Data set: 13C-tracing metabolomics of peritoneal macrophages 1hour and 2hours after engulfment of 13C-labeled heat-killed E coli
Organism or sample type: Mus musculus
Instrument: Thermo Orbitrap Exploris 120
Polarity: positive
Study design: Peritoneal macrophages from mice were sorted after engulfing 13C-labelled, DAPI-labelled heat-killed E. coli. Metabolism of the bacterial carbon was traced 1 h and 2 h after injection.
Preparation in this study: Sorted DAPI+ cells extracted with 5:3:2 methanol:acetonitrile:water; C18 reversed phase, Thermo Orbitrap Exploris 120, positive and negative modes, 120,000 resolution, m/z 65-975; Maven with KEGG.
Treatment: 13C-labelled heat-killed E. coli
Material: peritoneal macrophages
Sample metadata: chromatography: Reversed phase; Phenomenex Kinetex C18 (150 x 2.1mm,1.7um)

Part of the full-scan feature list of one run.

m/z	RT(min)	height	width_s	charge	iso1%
81.521	0.56	1.2e7	2	-	-
70.013	0.56	5.3e6	2	-	-
83.038	0.56	2.3e6	2	-	-
143.997	0.56	1.4e6	1	1	2
112.087	0.57	2.5e7	3	1	0
82.537	0.57	2.0e7	1	1	1
325.092	0.57	2.9e6	1	1	11
84.081	0.57	2.0e6	1	-	-
288.922	0.57	1.4e6	1	-	-
134.069	0.57	1.3e6	2	1	5
220.935	0.57	1.2e6	1	-	-
147.113	0.57	1.0e6	2	1	6
131.129	0.58	1.3e6	2	1	6
90.977	0.58	2.2e7	1	1	1
175.119	0.58	1.1e6	1	-	-
634.876	0.59	1.7e7	1	1	9
702.864	0.59	1.6e7	1	1	12
770.851	0.59	1.3e7	1	1	11
838.839	0.59	9.9e6	1	1	14
906.826	0.59	6.1e6	1	1	15
736.858	0.59	5.8e6	1	1	11
668.870	0.59	5.7e6	1	1	10
804.845	0.59	4.6e6	1	1	15
872.832	0.59	3.2e6	1	1	13
600.883	0.59	3.1e6	1	-	-
710.851	0.59	2.6e6	1	1	15
676.857	0.59	2.5e6	1	1	14
744.845	0.59	2.4e6	1	1	19
778.838	0.59	2.2e6	1	1	20
846.825	0.59	2.0e6	1	1	18
940.820	0.59	1.8e6	1	1	21
974.814	0.59	1.7e6	1	-	-
880.819	0.59	1.6e6	1	1	19
642.863	0.59	1.6e6	1	1	16
737.359	0.59	1.4e6	1	2	47
669.372	0.59	1.4e6	1	2	43
914.813	0.59	1.3e6	1	1	21
771.353	0.59	1.3e6	1	2	106
703.365	0.59	1.2e6	1	-	-
805.347	0.59	1.2e6	1	2	59
873.334	0.59	9.9e5	1	-	-
948.807	0.59	9.7e5	1	1	21
226.951	0.59	9.4e7	2	1	4
430.914	0.59	2.6e7	1	1	8
362.926	0.59	2.3e7	2	1	5
158.964	0.59	2.2e7	2	1	2
498.901	0.59	1.8e7	1	1	8
566.889	0.59	1.7e7	1	1	9
242.925	0.59	8.7e6	1	1	3
294.939	0.59	7.9e6	2	1	4
446.888	0.59	3.6e6	1	-	-
378.900	0.59	3.4e6	1	1	6
582.863	0.59	2.3e6	1	1	9
718.838	0.59	2.2e6	1	1	16
514.875	0.59	2.2e6	1	1	9
812.832	0.59	2.1e6	1	1	17
650.850	0.59	2.0e6	1	1	9
786.825	0.59	1.7e6	1	1	19
310.913	0.59	1.7e6	1	-	-
854.813	0.59	1.2e6	1	1	20
202.078	0.59	1.1e6	21	-	-
174.938	0.59	1.1e6	1	-	-
90.977	0.60	3.2e7	1	1	1
300.905	0.60	1.6e6	1	-	-
216.923	0.60	1.3e7	1	-	-
218.920	0.60	4.4e6	1	-	-
232.917	0.60	2.1e6	1	-	-
164.930	0.61	1.5e7	2	-	-
82.945	0.61	3.5e6	2	-	-
338.806	0.61	2.0e6	2	-	-
206.894	0.61	1.8e6	1	-	-
180.904	0.61	1.7e6	2	-	-
208.891	0.61	1.3e6	1	-	-
96.922	0.61	1.1e6	1	-	-
142.948	0.61	7.4e6	1	-	-
222.889	0.61	4.9e6	1	-	-
169.986	0.61	3.7e6	2	-	-
280.847	0.61	3.4e6	2	-	-
282.844	0.61	2.2e6	2	-	-
148.004	0.61	2.1e6	1	-	-
224.886	0.61	1.6e6	2	-	-
138.907	0.61	1.3e6	2	-	-
342.847	0.61	1.2e6	2	-	-
284.889	0.61	1.2e6	2	-	-
118.086	0.62	2.8e6	1	-	-
262.907	0.62	2.4e6	3	-	-
126.022	0.62	1.6e6	1	-	-
162.112	0.62	1.6e7	1	1	8
98.984	0.62	9.3e6	1	-	-
132.077	0.63	1.5e6	2	-	-
118.086	0.63	1.1e7	2	1	6
359.044	0.64	3.0e6	3	1	10
116.071	0.64	1.3e6	1	-	-
337.062	0.64	7.3e6	4	1	10
84.081	0.64	2.9e6	3	1	3
457.021	0.64	1.7e6	4	1	12
479.003	0.64	1.2e6	3	1	12
348.070	0.65	2.9e6	1	1	11
230.096	0.65	2.1e6	1	-	-
370.052	0.65	1.0e6	1	1	10
204.123	0.66	2.5e7	1	1	10
308.091	0.66	7.1e6	1	1	10
160.133	0.66	5.3e6	1	-	-
330.073	0.66	2.3e6	1	1	9
182.081	0.66	1.9e6	1	1	10
307.083	0.66	1.6e6	1	-	-
118.086	0.66	4.3e6	2	-	-
98.984	0.67	9.8e6	5	-	-
162.113	0.68	9.6e5	2	-	-
367.991	0.68	1.0e6	5	-	-
315.080	0.70	4.3e7	4	1	11
132.102	0.71	1.4e6	2	-	-
98.984	0.71	8.6e6	2	-	-
118.086	0.71	2.6e6	3	-	-
98.984	0.72	8.8e6	3	-	-
293.098	0.73	1.2e8	5	1	11
235.092	0.73	1.4e6	6	1	9
189.087	0.73	1.1e6	2	-	-
123.055	0.73	1.1e6	4	1	6
99.512	0.73	1.1e6	2	-	-
189.087	0.74	1.2e6	3	1	9
90.526	0.75	2.1e6	2	-	-
346.009	0.75	4.5e6	15	1	11
90.526	0.77	2.2e6	2	-	-
111.020	0.79	1.2e6	14	-	-
99.512	0.80	1.5e6	5	-	-
172.977	0.82	1.4e6	12	-	-
98.512	0.83	1.5e6	4	-	-
98.512	0.84	1.7e6	1	-	-
99.512	0.84	1.5e6	4	-	-
84.081	0.84	1.4e6	5	-	-
90.526	0.85	2.0e6	2	-	-
132.102	0.87	2.3e6	4	1	7
84.081	0.88	1.6e6	2	-	-
90.526	0.88	2.1e6	1	-	-
99.512	0.89	1.5e6	3	-	-
132.102	0.89	2.2e6	4	-	-
84.081	0.89	1.5e6	1	-	-
84.081	0.90	1.5e6	8	-	-
89.507	0.90	1.1e6	6	-	-
89.507	0.95	1.3e6	5	-	-
99.512	0.96	1.4e6	3	-	-
90.526	0.96	2.1e6	4	-	-
98.512	0.97	2.3e6	1	-	-
111.020	1.00	1.0e6	4	-	-
98.512	1.01	2.5e6	1	-	-
99.512	1.03	1.4e6	3	-	-
90.526	1.03	2.0e6	3	-	-
98.512	1.03	2.9e6	3	-	-
111.020	1.03	1.1e6	1	-	-
90.526	1.05	2.0e6	3	-	-
84.081	1.05	1.4e6	1	-	-
111.020	1.06	1.0e6	6	-	-
89.507	1.07	1.7e6	4	-	-
99.512	1.07	1.3e6	5	-	-
98.512	1.10	3.0e6	2	-	-
84.081	1.11	1.5e6	2	-	-
84.081	1.12	1.4e6	6	-	-
111.020	1.14	9.7e5	1	-	-
98.512	1.15	3.1e6	4	-	-
90.526	1.15	2.1e6	4	-	-
99.512	1.17	1.3e6	5	-	-
90.526	1.17	2.1e6	3	-	-
90.526	1.19	1.9e6	2	-	-
166.086	1.19	1.1e6	7	-	-
98.512	1.21	3.2e6	1	-	-
99.512	1.21	1.3e6	3	-	-
84.081	1.21	1.1e6	2	-	-
90.526	1.21	1.9e6	1	-	-
98.512	1.23	3.3e6	3	-	-
90.526	1.23	2.0e6	2	-	-
99.512	1.24	1.3e6	2	-	-
89.507	1.25	1.9e6	3	-	-
158.961	1.27	1.7e6	46	-	-
99.512	1.27	1.3e6	4	-	-
98.512	1.28	3.4e6	2	-	-
90.526	1.28	2.0e6	2	-	-
89.507	1.28	1.9e6	1	-	-
166.086	1.30	1.5e6	7	-	-
99.513	1.31	1.2e6	1	-	-
84.081	1.32	1.2e6	2	-	-
166.086	1.33	1.6e6	4	1	10
84.081	1.33	1.3e6	2	-	-
90.526	1.34	2.0e6	3	-	-
89.507	1.34	2.0e6	2	-	-
89.507	1.36	2.0e6	5	-	-
98.512	1.36	3.5e6	5	-	-
90.526	1.37	2.0e6	1	-	-
90.526	1.39	1.9e6	1	-	-
84.081	1.41	1.2e6	1	-	-
90.526	1.41	2.0e6	4	-	-
89.507	1.42	1.9e6	1	-	-
98.512	1.42	3.5e6	4	-	-
99.512	1.42	1.2e6	3	-	-
89.507	1.43	2.0e6	2	-	-
84.081	1.44	1.2e6	4	-	-
90.526	1.44	1.9e6	1	-	-
98.512	1.48	3.3e6	1	-	-
90.526	1.49	1.8e6	2	-	-
90.526	1.52	1.8e6	2	-	-
